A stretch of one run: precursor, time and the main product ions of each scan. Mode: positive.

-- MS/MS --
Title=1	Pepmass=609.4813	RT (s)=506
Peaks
(327.2265) 100
(328.2299) 18

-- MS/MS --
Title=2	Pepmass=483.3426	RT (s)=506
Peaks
(109.1010) 5
(177.0877) 5
(203.0688) 10
(209.0721) 5
(253.2942) 5
(259.1205) 5
(285.1409) 5
(339.2193) 10
(359.2221) 9
(360.2270) 5
(417.2868) 5
(425.2849) 5
(433.1886) 10
(434.1909) 8
(458.7478) 6
(461.8134) 5
(464.3607) 6
(468.7937) 6
(481.1923) 6
(481.2639) 5
(481.3688) 23
(483.3433) 100

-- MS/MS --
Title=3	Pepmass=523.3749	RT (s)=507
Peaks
(100.0850) 6
(109.1075) 5
(149.1299) 6
(156.9734) 5
(176.1227) 6
(177.0986) 6
(191.1020) 23
(192.1075) 5
(206.1105) 7
(220.9484) 6
(260.1760) 6
(327.2042) 6
(371.2502) 6
(419.3106) 7
(445.3441) 5
(463.3543) 100
(464.3575) 45
(465.3637) 28
(482.3613) 8
(489.2437) 6
(521.3277) 6
(523.3783) 11

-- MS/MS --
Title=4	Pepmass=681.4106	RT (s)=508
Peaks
(158.9694) 5
(177.0907) 6
(200.9686) 5
(226.9577) 10
(327.1970) 5
(327.2277) 5
(351.1266) 5
(356.1078) 5
(362.2708) 5
(475.2434) 6
(485.3469) 6
(521.4512) 5
(527.3139) 7
(532.2913) 5
(590.3670) 5
(614.4469) 5
(615.3614) 7
(663.4209) 11
(663.4610) 5
(669.4567) 5
(679.4685) 5
(681.4142) 100

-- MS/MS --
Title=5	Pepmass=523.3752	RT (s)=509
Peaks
(174.1343) 6
(191.1022) 27
(192.1053) 9
(199.1502) 9
(201.0504) 8
(240.9628) 8
(243.8972) 8
(246.1120) 10
(251.0950) 8
(289.1682) 9
(301.2138) 8
(319.0513) 8
(356.1679) 7
(360.1414) 8
(449.3766) 8
(461.3311) 7
(463.3532) 100
(464.3498) 28
(465.3494) 7
(521.1968) 8
(521.3831) 9
(523.3791) 9

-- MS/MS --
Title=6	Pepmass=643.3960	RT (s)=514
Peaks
(158.9649) 11
(197.1301) 10
(251.1608) 13
(293.1552) 9
(339.2280) 10
(341.1882) 10
(353.2484) 16
(371.2143) 10
(373.2350) 100
(374.2325) 23
(389.2043) 12
(408.0492) 11
(438.2614) 11
(553.2839) 15
(554.2784) 10
(581.2863) 12
(588.8777) 10
(610.2550) 10
(623.2760) 10
(640.3057) 11
(641.3846) 21
(643.3961) 40

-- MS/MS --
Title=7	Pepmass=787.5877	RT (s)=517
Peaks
(144.0913) 17
(267.1201) 12
(308.0774) 14
(310.9314) 14
(322.2477) 12
(362.9293) 16
(379.9101) 14
(387.2558) 14
(388.2669) 15
(435.3378) 15
(446.8991) 12
(493.1556) 12
(495.3413) 14
(514.3448) 14
(514.8821) 12
(605.5744) 15
(640.2660) 12
(646.2776) 14
(756.1839) 14
(766.5184) 15
(784.5803) 14
(787.5894) 100

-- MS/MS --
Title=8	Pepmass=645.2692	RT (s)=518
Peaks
(117.0633) 13
(151.1241) 13
(185.1272) 13
(189.1647) 11
(205.0485) 10
(210.1352) 10
(226.9493) 22
(259.9186) 11
(373.2361) 17
(442.0732) 10
(465.3182) 10
(507.3104) 12
(579.4256) 12
(587.2621) 10
(613.2428) 15
(614.2366) 10
(615.2238) 10
(631.6628) 11
(642.3941) 28
(643.3969) 14
(643.4836) 14
(645.2695) 100

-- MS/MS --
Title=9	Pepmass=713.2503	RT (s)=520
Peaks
(97.0697) 12
(199.0711) 10
(200.9619) 9
(205.1511) 11
(265.9760) 10
(305.9115) 9
(353.2414) 9
(372.2010) 9
(378.9079) 13
(426.2333) 12
(487.2725) 10
(559.1931) 9
(601.2861) 10
(607.2339) 61
(607.3281) 10
(608.2338) 25
(637.2455) 24
(643.4053) 9
(645.2719) 100
(646.2772) 25
(647.2864) 24
(668.2457) 10

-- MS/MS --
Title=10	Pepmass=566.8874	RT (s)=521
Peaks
(90.9766) 15
(135.1169) 10
(158.9639) 17
(159.9642) 10
(197.1355) 13
(200.9653) 9
(213.1200) 11
(226.9516) 100
(227.9454) 9
(227.9844) 10
(230.0022) 7
(237.1589) 10
(250.1114) 10
(289.1404) 12
(325.1582) 11
(334.1990) 9
(339.1617) 8
(362.2434) 9
(375.3213) 9
(451.3902) 9
(505.2492) 8
(537.1819) 8

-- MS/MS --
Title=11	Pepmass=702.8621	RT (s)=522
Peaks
(132.9901) 12
(191.1408) 11
(215.1061) 11
(226.9491) 100
(228.9530) 12
(236.9230) 12
(261.0717) 11
(294.9381) 18
(315.1416) 13
(330.2704) 12
(362.9299) 12
(430.9012) 21
(431.2069) 11
(473.1989) 11
(499.1881) 10
(526.2783) 13
(637.2776) 10
(643.2444) 10
(659.2914) 12
(665.1880) 10
(665.3882) 10
(685.4712) 10

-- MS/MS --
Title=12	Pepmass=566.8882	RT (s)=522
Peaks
(90.9747) 16
(158.9671) 16
(207.0996) 17
(226.9491) 100
(228.9650) 18
(249.8124) 15
(251.1227) 11
(295.0073) 15
(295.9344) 16
(320.8588) 14
(329.1718) 15
(351.2674) 19
(353.2358) 13
(362.9330) 15
(388.2504) 13
(439.2447) 12
(444.2600) 17
(461.2187) 13
(501.3513) 12
(524.4171) 18
(549.2835) 16
(565.2659) 14

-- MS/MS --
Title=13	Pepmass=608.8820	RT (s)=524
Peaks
(142.9374) 13
(158.9607) 13
(188.1045) 12
(200.9520) 100
(206.1617) 10
(215.1532) 12
(226.9460) 20
(230.0962) 13
(252.8734) 14
(270.9982) 10
(293.1547) 23
(336.9229) 10
(341.2074) 21
(365.1323) 12
(367.2040) 11
(466.8529) 13
(510.8123) 16
(513.3118) 13
(514.9092) 12
(553.3313) 13
(593.3599) 11
(607.3387) 10

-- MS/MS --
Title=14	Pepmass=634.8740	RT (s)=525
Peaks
(90.9769) 11
(151.1026) 12
(158.9654) 38
(162.9410) 13
(190.1272) 12
(191.1494) 12
(203.1810) 11
(226.9520) 100
(229.1947) 11
(293.1516) 11
(315.1274) 23
(329.1151) 12
(362.9211) 20
(363.1898) 17
(364.1911) 11
(377.2333) 13
(467.3696) 11
(517.3332) 12
(535.3539) 12
(621.3135) 11
(633.3112) 11
(633.3734) 12

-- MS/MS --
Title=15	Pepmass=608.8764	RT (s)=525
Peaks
(131.0836) 14
(142.9352) 12
(189.1187) 13
(200.9510) 100
(201.9582) 16
(207.1719) 12
(215.1417) 16
(226.9549) 17
(265.9767) 16
(270.9920) 18
(277.2028) 14
(307.1231) 20
(336.9296) 23
(339.1956) 15
(341.2041) 14
(359.1565) 12
(430.9272) 15
(446.4033) 14
(452.2714) 13
(501.2905) 14
(606.3736) 13
(607.3541) 12

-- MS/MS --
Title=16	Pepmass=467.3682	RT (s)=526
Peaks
(167.1412) 8
(219.1089) 6
(222.0973) 9
(226.9491) 6
(262.9192) 10
(265.9599) 9
(287.1575) 5
(329.6670) 4
(333.1632) 8
(400.2057) 7
(410.8076) 7
(419.1672) 7
(422.2206) 11
(429.2959) 8
(459.7672) 4
(461.8306) 5
(465.2670) 7
(465.3314) 7
(465.3672) 8
(467.3696) 100

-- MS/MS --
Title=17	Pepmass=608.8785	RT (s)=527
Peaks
(95.0472) 15
(107.9711) 19
(200.9483) 100
(248.0919) 18
(266.1254) 19
(268.9477) 16
(293.1529) 17
(293.1953) 22
(307.1330) 30
(323.1984) 21
(336.9257) 46
(339.1473) 15
(340.1779) 18
(341.2081) 57
(381.2476) 17
(401.9654) 18
(404.9165) 34
(406.9323) 17
(545.1965) 16
(576.3784) 16
(591.4400) 17
(607.2351) 16

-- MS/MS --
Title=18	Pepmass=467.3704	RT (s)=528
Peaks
(139.0710) 11
(157.1027) 13
(158.9640) 10
(173.1268) 9
(198.9587) 8
(219.1765) 11
(226.9501) 16
(236.1302) 14
(237.1037) 11
(262.9126) 11
(279.1171) 8
(295.1373) 14
(341.2393) 16
(404.3386) 11
(407.2331) 12
(424.3206) 4
(443.3335) 17
(464.3613) 10
(465.2237) 11
(465.3565) 10
(467.3712) 100

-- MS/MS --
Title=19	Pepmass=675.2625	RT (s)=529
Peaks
(158.9667) 17
(197.9748) 18
(200.9519) 100
(207.9399) 15
(226.9512) 27
(227.0661) 19
(242.9250) 16
(304.1668) 18
(326.9697) 14
(336.9292) 32
(377.1978) 14
(381.9864) 19
(403.2113) 17
(404.9220) 26
(408.1582) 18
(448.9584) 15
(477.3210) 14
(502.8726) 15
(517.1647) 21
(605.8481) 15
(673.0031) 15
(675.2675) 27

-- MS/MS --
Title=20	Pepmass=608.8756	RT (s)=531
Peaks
(90.9825) 14
(129.9918) 11
(158.9727) 13
(170.0664) 12
(198.9339) 14
(200.9492) 100
(203.1496) 14
(213.1233) 12
(226.9498) 60
(227.9578) 12
(289.1511) 16
(307.1287) 29
(327.1536) 12
(336.9291) 12
(341.2075) 12
(388.3375) 12
(502.2307) 12
(538.2444) 12
(577.1152) 12
(579.2558) 13
(581.9300) 12
(607.2635) 18

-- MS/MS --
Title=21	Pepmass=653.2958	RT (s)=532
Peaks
(107.9652) 19
(200.9507) 22
(201.1664) 20
(210.1042) 21
(226.9487) 41
(243.9379) 32
(285.1822) 19
(301.2139) 19
(310.9294) 20
(336.9261) 23
(343.2250) 20
(346.2477) 20
(561.2534) 35
(565.2929) 23
(566.2929) 100
(567.2963) 43
(568.3008) 39
(593.2711) 28
(594.2856) 20
(621.2665) 24
(651.3814) 31
(653.2964) 74

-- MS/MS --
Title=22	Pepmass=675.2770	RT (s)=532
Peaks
(150.1184) 9
(158.9634) 16
(200.9510) 24
(201.9547) 11
(226.9559) 41
(227.0427) 8
(264.9199) 9
(264.9425) 8
(317.1066) 11
(336.9290) 20
(349.2649) 10
(402.2898) 11
(482.2439) 9
(587.2717) 38
(588.2811) 44
(589.2664) 13
(615.2719) 13
(626.2298) 10
(643.2625) 23
(644.2459) 20
(661.4488) 11
(675.2813) 100

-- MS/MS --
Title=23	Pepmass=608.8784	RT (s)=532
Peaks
(158.9671) 17
(200.9547) 56
(201.1495) 16
(226.9509) 54
(253.1715) 17
(285.1317) 16
(294.9333) 18
(329.1153) 14
(336.9302) 100
(337.9362) 16
(404.9148) 32
(405.9385) 16
(407.2788) 15
(472.9102) 16
(483.2452) 18
(539.3217) 16
(539.3633) 16
(562.1779) 21
(569.2213) 19
(588.5075) 19
(606.2872) 26
(607.3077) 27

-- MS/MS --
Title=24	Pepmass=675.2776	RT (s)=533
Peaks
(200.9532) 45
(226.9486) 20
(268.9341) 10
(289.1887) 11
(336.9280) 21
(404.9079) 16
(430.9150) 12
(557.2152) 10
(584.2360) 12
(585.2441) 17
(587.2651) 28
(588.2727) 35
(588.3528) 11
(601.2343) 18
(615.2565) 18
(615.3259) 10
(631.1848) 11
(643.2545) 41
(644.2399) 20
(672.4627) 12
(673.4974) 13
(675.2803) 100

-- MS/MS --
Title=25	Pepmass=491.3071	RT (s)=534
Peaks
(154.0846) 7
(181.0268) 7
(200.9519) 6
(203.0138) 7
(206.8971) 5
(225.0125) 83
(226.0145) 7
(226.9497) 5
(227.0276) 5
(244.1057) 6
(356.1644) 7
(411.3130) 7
(418.2602) 6
(431.3448) 5
(447.3227) 12
(448.3050) 5
(449.3405) 8
(473.3060) 12
(488.5268) 5
(489.2617) 7
(489.3155) 7
(491.3104) 100

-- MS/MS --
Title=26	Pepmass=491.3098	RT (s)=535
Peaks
(109.0659) 10
(121.0984) 7
(181.0329) 11
(200.9545) 9
(216.9406) 8
(217.0784) 6
(220.9395) 7
(225.0118) 34
(226.0124) 7
(249.1498) 8
(304.8792) 6
(318.0602) 8
(321.7298) 9
(334.2398) 8
(353.2480) 8
(357.1525) 6
(377.1867) 12
(421.1790) 7
(447.3252) 19
(474.3098) 7
(489.2612) 9
(491.3124) 100

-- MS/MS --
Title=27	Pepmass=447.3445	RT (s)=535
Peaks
(90.9787) 30
(107.9669) 21
(109.1033) 18
(135.0432) 34
(137.0580) 47
(147.1099) 20
(149.0589) 20
(149.9768) 19
(163.0417) 57
(163.0745) 80
(164.0371) 19
(165.0358) 19
(177.0543) 32
(177.0903) 57
(191.0767) 18
(191.1044) 100
(205.1217) 41
(219.1348) 30
(233.1497) 28
(247.1707) 20
(261.1849) 61
(445.2432) 19

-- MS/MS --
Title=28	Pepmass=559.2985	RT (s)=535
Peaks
(132.9881) 13
(135.0015) 13
(156.9160) 14
(200.9488) 25
(216.9201) 10
(218.9208) 10
(253.1426) 13
(347.9193) 14
(367.2042) 14
(395.1917) 10
(429.2719) 13
(475.3410) 10
(491.3128) 100
(491.3941) 10
(491.4735) 12
(492.3038) 12
(494.2570) 10
(495.2885) 11
(499.2515) 12
(516.3511) 11
(556.7402) 10
(557.3904) 10

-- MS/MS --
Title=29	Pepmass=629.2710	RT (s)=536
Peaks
(158.9655) 8
(226.9494) 20
(239.1127) 6
(287.9612) 7
(324.2516) 6
(349.2644) 7
(390.2539) 7
(404.2196) 6
(419.3146) 7
(422.8962) 6
(460.3655) 6
(476.3178) 6
(491.3027) 10
(492.3235) 7
(531.8000) 7
(547.3370) 6
(548.3431) 10
(557.3697) 6
(569.2157) 6
(609.2190) 8
(627.2332) 10
(629.2760) 100

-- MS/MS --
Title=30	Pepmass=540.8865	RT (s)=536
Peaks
(107.0922) 10
(129.9851) 11
(158.9619) 15
(174.9493) 10
(181.0802) 15
(200.9519) 100
(201.9629) 8
(216.1762) 10
(266.9576) 13
(268.9285) 15
(270.9755) 13
(284.2851) 17
(285.1112) 8
(293.2332) 8
(453.3553) 7
(468.3551) 13
(474.3523) 8
(486.2767) 10
(491.3059) 9
(497.3235) 9
(501.1521) 12
(538.3740) 9

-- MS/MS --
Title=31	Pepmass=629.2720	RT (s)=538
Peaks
(167.0822) 12
(200.9571) 10
(214.1588) 12
(226.9523) 7
(227.9518) 8
(289.8960) 9
(329.2396) 13
(332.2124) 7
(340.9128) 9
(346.3062) 11
(354.8880) 11
(355.0642) 10
(378.8968) 10
(440.2221) 11
(477.2909) 8
(491.3121) 14
(527.3846) 7
(547.3506) 9
(565.4468) 8
(607.2994) 9
(627.3940) 8
(629.2747) 100

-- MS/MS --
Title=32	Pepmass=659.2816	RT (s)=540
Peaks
(195.1124) 10
(200.9600) 12
(246.0900) 7
(293.1528) 14
(325.2054) 7
(329.2495) 8
(347.2565) 21
(348.2534) 8
(349.2791) 8
(369.2418) 27
(387.2629) 7
(433.3345) 7
(487.3497) 8
(488.3633) 7
(521.3192) 7
(535.3424) 7
(599.2733) 7
(627.4344) 8
(628.2740) 13
(629.2689) 11
(630.2692) 17
(659.2874) 100

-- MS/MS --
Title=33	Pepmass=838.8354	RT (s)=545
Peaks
(158.9600) 18
(226.9539) 100
(291.1443) 16
(294.9327) 19
(294.9566) 15
(362.8466) 18
(362.9301) 86
(430.9132) 88
(431.9064) 16
(473.3556) 15
(497.2877) 16
(498.9091) 32
(567.8922) 16
(615.8636) 18
(624.2828) 17
(629.2952) 15
(635.2502) 24
(637.2756) 19
(645.8224) 18
(701.3405) 15
(718.8408) 17
(836.6110) 18

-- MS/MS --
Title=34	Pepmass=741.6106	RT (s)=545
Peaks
(133.1005) 16
(158.9727) 16
(175.1441) 17
(200.9534) 53
(209.1270) 16
(226.9467) 14
(243.9406) 14
(265.9707) 13
(289.1510) 16
(336.9308) 37
(380.3238) 14
(400.2718) 13
(402.9359) 14
(404.9189) 24
(440.4143) 16
(443.2589) 15
(467.2486) 17
(472.8911) 13
(582.8707) 14
(646.8444) 13
(709.3798) 15
(741.6102) 100

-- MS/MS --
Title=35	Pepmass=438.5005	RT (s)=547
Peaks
(158.9595) 6
(200.9519) 10
(226.9497) 10
(241.7421) 5
(242.2870) 20
(242.7829) 5
(244.2923) 9
(251.1299) 13
(301.2072) 10
(303.1930) 6
(371.1547) 10
(387.6717) 10
(413.3903) 6
(433.4056) 6
(434.2720) 6
(436.0239) 9
(438.5049) 100

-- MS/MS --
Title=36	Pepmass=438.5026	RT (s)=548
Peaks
(183.0593) 5
(185.8920) 6
(186.2220) 7
(214.2493) 4
(226.9584) 4
(240.2650) 5
(243.2853) 5
(305.1781) 5
(305.7694) 4
(329.8012) 5
(373.2238) 4
(419.3513) 4
(426.9330) 7
(436.7343) 4
(438.5031) 100

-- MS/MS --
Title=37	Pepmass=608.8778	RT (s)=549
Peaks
(107.0858) 21
(129.9871) 15
(179.1035) 16
(200.9511) 100
(205.0771) 21
(226.9512) 24
(265.9469) 17
(268.9463) 17
(272.0966) 18
(275.1598) 25
(336.9229) 38
(337.0979) 15
(350.9321) 15
(378.9235) 16
(471.3351) 16
(538.3638) 17
(547.2150) 15
(547.2642) 15
(606.4076) 15
(607.2917) 27
(607.3129) 15
(607.3311) 40

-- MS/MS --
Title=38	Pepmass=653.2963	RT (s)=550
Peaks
(158.9642) 23
(226.9442) 32
(293.1579) 13
(305.1498) 15
(310.9284) 15
(362.9300) 14
(378.9081) 12
(383.1141) 12
(459.3193) 12
(466.2507) 13
(472.9007) 13
(498.8951) 12
(535.2623) 40
(536.2814) 20
(579.2586) 49
(580.2608) 26
(589.2399) 20
(593.4552) 14
(594.2823) 12
(595.2828) 53
(621.2648) 13
(653.3019) 100

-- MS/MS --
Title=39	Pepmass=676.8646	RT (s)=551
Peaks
(95.0876) 10
(164.1521) 13
(200.9518) 100
(237.2174) 11
(251.1167) 11
(269.9702) 12
(303.2997) 11
(323.3344) 10
(336.2508) 11
(336.9201) 33
(338.3374) 24
(339.3455) 14
(343.2572) 12
(370.1499) 10
(373.2194) 11
(393.2804) 10
(401.9455) 10
(404.9129) 21
(446.9032) 12
(608.3953) 12
(675.2693) 21
(675.3053) 17

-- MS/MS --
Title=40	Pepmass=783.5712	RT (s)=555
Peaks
(177.1008) 12
(200.9624) 11
(216.9211) 11
(226.9495) 29
(229.9508) 11
(268.9575) 14
(283.2284) 13
(362.9296) 19
(378.9178) 24
(393.2977) 100
(394.2968) 36
(409.2798) 12
(413.2670) 97
(414.2688) 17
(416.2017) 11
(419.4480) 11
(424.2960) 12
(431.2864) 14
(446.9194) 18
(447.9140) 11
(737.5440) 12
(780.4536) 12

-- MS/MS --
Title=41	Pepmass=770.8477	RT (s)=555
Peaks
(158.9652) 11
(226.9506) 100
(227.9608) 9
(265.9596) 10
(362.9239) 33
(372.3237) 8
(375.1592) 9
(393.2860) 19
(396.3230) 9
(399.2563) 9
(409.1470) 11
(413.2752) 17
(423.8738) 8
(430.9191) 31
(498.8989) 16
(553.9014) 9
(565.1949) 12
(633.4595) 10
(638.2872) 8
(713.4656) 8
(766.7869) 8
(767.1066) 9

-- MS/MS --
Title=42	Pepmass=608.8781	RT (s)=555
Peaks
(130.9804) 12
(135.0012) 9
(135.1191) 9
(182.0209) 7
(183.9080) 9
(191.0580) 11
(200.9498) 100
(226.9492) 30
(265.9595) 11
(270.9813) 9
(308.8877) 9
(311.9241) 11
(336.9255) 24
(342.1331) 9
(404.9270) 10
(412.2525) 8
(449.2573) 10
(475.2574) 9
(503.2365) 8
(509.3972) 11
(591.2700) 8
(607.2994) 16

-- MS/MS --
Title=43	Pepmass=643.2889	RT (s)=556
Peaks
(193.0771) 10
(200.9625) 15
(226.9520) 36
(242.9227) 20
(260.8854) 11
(290.1532) 14
(301.2058) 10
(304.8994) 12
(315.1382) 16
(336.9334) 10
(360.3257) 11
(369.1970) 13
(373.2231) 12
(413.0128) 13
(413.2838) 11
(597.0820) 15
(624.4113) 11
(640.4213) 10
(640.4565) 13
(641.3281) 14
(641.4239) 13
(643.2956) 100

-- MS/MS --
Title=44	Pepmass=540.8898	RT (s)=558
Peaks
(129.9873) 13
(133.0960) 18
(158.9641) 35
(174.9466) 6
(184.8921) 16
(199.0125) 16
(200.9516) 100
(201.9572) 6
(217.1252) 13
(226.9531) 13
(241.9801) 17
(265.9667) 15
(314.1185) 7
(396.4269) 11
(407.4950) 4
(466.2339) 8
(469.2727) 17
(474.2177) 8
(498.2869) 12
(509.2798) 8
(537.4275) 10
(538.3506) 10

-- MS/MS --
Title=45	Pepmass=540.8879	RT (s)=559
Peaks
(134.9994) 7
(158.9698) 10
(180.1951) 11
(200.9527) 100
(224.8798) 10
(226.9449) 7
(241.1577) 9
(253.0480) 10
(265.9509) 8
(268.9322) 7
(268.9713) 9
(270.0855) 8
(283.2563) 8
(283.2797) 10
(295.1999) 9
(296.2883) 8
(311.2895) 8
(329.2453) 11
(408.9151) 9
(445.3152) 8
(477.2180) 14
(496.3044) 8

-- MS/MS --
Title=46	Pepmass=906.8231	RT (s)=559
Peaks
(158.9617) 16
(191.9704) 16
(226.9535) 53
(302.1959) 19
(313.2167) 15
(336.9199) 16
(347.2223) 21
(362.9352) 32
(363.9361) 15
(392.2148) 16
(430.9170) 100
(498.8998) 71
(520.2392) 21
(548.2646) 15
(566.8961) 25
(568.0016) 16
(635.0006) 17
(637.3783) 15
(661.4846) 16
(771.8651) 23
(810.5697) 21
(903.5749) 16

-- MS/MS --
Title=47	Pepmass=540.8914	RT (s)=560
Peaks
(158.9677) 20
(184.2056) 14
(200.9520) 100
(202.9882) 15
(221.1231) 12
(226.9504) 43
(243.9377) 10
(248.9019) 13
(265.9626) 10
(266.9773) 12
(268.9431) 17
(270.9691) 9
(294.9331) 12
(336.8320) 11
(336.9291) 76
(404.9287) 11
(434.9149) 10
(447.8931) 13
(475.3023) 11
(498.9051) 10
(499.4075) 16
(538.3835) 10

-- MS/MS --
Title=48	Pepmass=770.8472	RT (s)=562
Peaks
(158.9630) 34
(179.1356) 15
(200.9570) 16
(226.9509) 70
(294.9340) 15
(302.2332) 11
(319.1859) 12
(336.9285) 12
(357.1333) 14
(362.9273) 100
(411.3081) 13
(413.2720) 11
(430.2120) 14
(430.8355) 14
(430.9125) 51
(479.3363) 13
(496.3654) 12
(502.3507) 12
(637.2819) 12
(637.2894) 17
(719.5021) 12
(768.5138) 13

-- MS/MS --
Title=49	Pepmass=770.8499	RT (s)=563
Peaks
(149.0910) 13
(158.9610) 18
(170.0822) 12
(219.1770) 13
(226.9506) 86
(294.9328) 12
(307.1630) 15
(362.9253) 100
(363.9212) 13
(394.2941) 12
(395.2391) 15
(430.9145) 48
(442.2039) 12
(498.8380) 14
(498.8915) 13
(504.8835) 17
(634.8220) 14
(637.2563) 13
(637.2922) 31
(700.4083) 13
(767.5150) 19
(768.5071) 13

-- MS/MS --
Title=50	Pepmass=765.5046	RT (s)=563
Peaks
(106.9522) 9
(158.9631) 9
(200.9501) 12
(226.9527) 18
(293.1498) 10
(393.2950) 12
(395.3103) 10
(404.9080) 10
(405.9258) 10
(430.9352) 12
(493.3238) 10
(494.3410) 11
(495.3477) 42
(496.3523) 23
(536.8972) 9
(585.4786) 11
(639.2595) 10
(657.1808) 11
(706.4731) 10
(708.3310) 10
(762.4854) 10
(765.5059) 100

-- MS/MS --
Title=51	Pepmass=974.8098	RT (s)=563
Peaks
(174.9414) 16
(226.9514) 44
(242.9315) 16
(294.9346) 17
(350.9998) 14
(351.3056) 17
(362.9308) 27
(393.2949) 15
(430.9131) 100
(437.1919) 15
(472.9056) 19
(498.8957) 35
(500.9128) 21
(547.3463) 14
(566.8970) 52
(588.2460) 15
(634.8784) 37
(635.8625) 15
(699.2290) 15
(702.9756) 14
(773.3220) 19
(844.8342) 15

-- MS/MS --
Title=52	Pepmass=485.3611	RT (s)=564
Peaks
(137.0252) 15
(147.1171) 11
(158.9658) 12
(176.0408) 11
(185.1249) 8
(200.9509) 10
(216.9288) 10
(226.9593) 10
(247.0933) 9
(321.2626) 16
(351.1825) 10
(359.1902) 9
(361.2828) 8
(392.2103) 11
(394.1953) 9
(404.2875) 11
(419.3023) 8
(437.1919) 8
(482.7503) 7
(483.1964) 8
(483.3543) 12
(485.3582) 100

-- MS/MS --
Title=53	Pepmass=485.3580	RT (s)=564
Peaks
(116.0521) 8
(190.1715) 9
(192.9977) 10
(195.0991) 12
(200.9547) 9
(226.9500) 12
(295.1524) 11
(299.1250) 13
(313.2664) 8
(334.2007) 14
(360.2442) 10
(398.1933) 7
(417.2276) 10
(425.3441) 11
(443.2142) 10
(464.1878) 9
(478.6978) 4
(479.3773) 5
(482.1964) 11
(483.3333) 7
(483.3727) 9
(485.3618) 100

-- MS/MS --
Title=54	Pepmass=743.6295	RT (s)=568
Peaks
(123.0531) 21
(151.1342) 20
(158.9682) 21
(200.9527) 73
(226.9508) 72
(227.9578) 25
(259.9127) 23
(268.9453) 21
(278.1410) 20
(295.9385) 21
(336.9302) 74
(337.9283) 19
(352.9038) 20
(385.2376) 20
(404.9150) 72
(448.9083) 22
(472.9051) 32
(540.8815) 25
(609.2728) 21
(665.3639) 31
(697.3461) 22
(743.6321) 100

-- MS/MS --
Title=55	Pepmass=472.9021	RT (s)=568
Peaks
(197.9709) 10
(200.9516) 100
(202.9681) 8
(209.0724) 7
(219.1004) 10
(226.9540) 7
(241.8841) 9
(242.9190) 8
(265.9530) 9
(271.9854) 10
(289.1477) 12
(329.2159) 7
(339.1624) 6
(378.9124) 11
(404.1674) 8
(423.2973) 9
(428.3198) 8
(453.9359) 12
(470.3383) 6
(471.2800) 11
(471.3228) 6
(471.3717) 16

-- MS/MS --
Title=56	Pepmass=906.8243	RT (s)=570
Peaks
(129.9985) 13
(158.9633) 16
(226.9520) 45
(268.9511) 15
(273.1351) 17
(339.1071) 16
(362.9246) 53
(376.2553) 14
(379.7455) 13
(430.9170) 100
(437.3413) 12
(498.9016) 18
(499.9138) 14
(507.3500) 13
(566.8972) 22
(634.8726) 18
(636.8760) 15
(639.3746) 12
(676.8758) 14
(691.2417) 13
(702.8521) 15
(904.5121) 13

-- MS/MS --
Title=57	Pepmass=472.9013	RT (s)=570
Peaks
(135.0014) 10
(136.1113) 9
(200.9532) 100
(207.0656) 12
(221.9847) 8
(226.9549) 20
(269.8592) 8
(269.9344) 10
(313.2159) 8
(320.8771) 9
(328.1404) 10
(336.9264) 11
(336.9812) 12
(339.0705) 12
(352.9222) 8
(366.3310) 9
(389.0788) 11
(413.2720) 10
(427.2039) 11
(454.2748) 13
(470.4415) 11
(471.3160) 12

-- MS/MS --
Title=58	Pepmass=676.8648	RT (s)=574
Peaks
(132.9854) 10
(158.9663) 8
(159.9640) 12
(200.9499) 100
(226.9484) 30
(268.9471) 12
(270.9614) 9
(317.1547) 9
(336.9244) 29
(337.9298) 8
(338.9341) 8
(364.1849) 8
(373.2263) 8
(377.2085) 9
(378.9150) 8
(399.2480) 9
(405.2631) 9
(405.2952) 10
(421.9171) 10
(515.9106) 8
(591.2597) 8
(651.1215) 11

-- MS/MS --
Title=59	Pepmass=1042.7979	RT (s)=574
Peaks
(226.9479) 100
(243.9367) 28
(294.9352) 23
(351.2447) 32
(430.9058) 26
(432.9066) 30
(446.8851) 22
(447.8996) 30
(498.9074) 22
(566.8892) 54
(634.8319) 23
(634.8718) 76
(635.8829) 22
(676.9052) 34
(702.8609) 73
(713.5287) 26
(730.3779) 33
(775.2409) 29
(838.8574) 22
(903.5824) 21
(908.2305) 20
(911.2378) 22

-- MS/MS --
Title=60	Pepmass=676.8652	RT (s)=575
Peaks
(158.9668) 17
(200.9539) 16
(226.9486) 15
(227.1978) 20
(265.9670) 28
(268.9344) 26
(335.9476) 16
(336.9288) 100
(375.2480) 17
(375.9538) 16
(404.9149) 93
(404.9551) 16
(406.9400) 18
(440.8939) 22
(472.9020) 47
(473.8874) 18
(474.0781) 25
(481.3727) 15
(498.8965) 21
(539.3335) 16
(540.8912) 19
(605.1375) 19

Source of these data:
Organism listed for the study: Scleractinia
Acquired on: maXis
Preparation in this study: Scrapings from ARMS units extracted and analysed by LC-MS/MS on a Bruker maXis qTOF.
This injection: material: ARMS unit scrapings; setting: coral reef with pH gradient, Papua New Guinea; method: maXis qTOF LC-MS
Dataset: Papua New Guinea pH gradient ARMS
MassIVE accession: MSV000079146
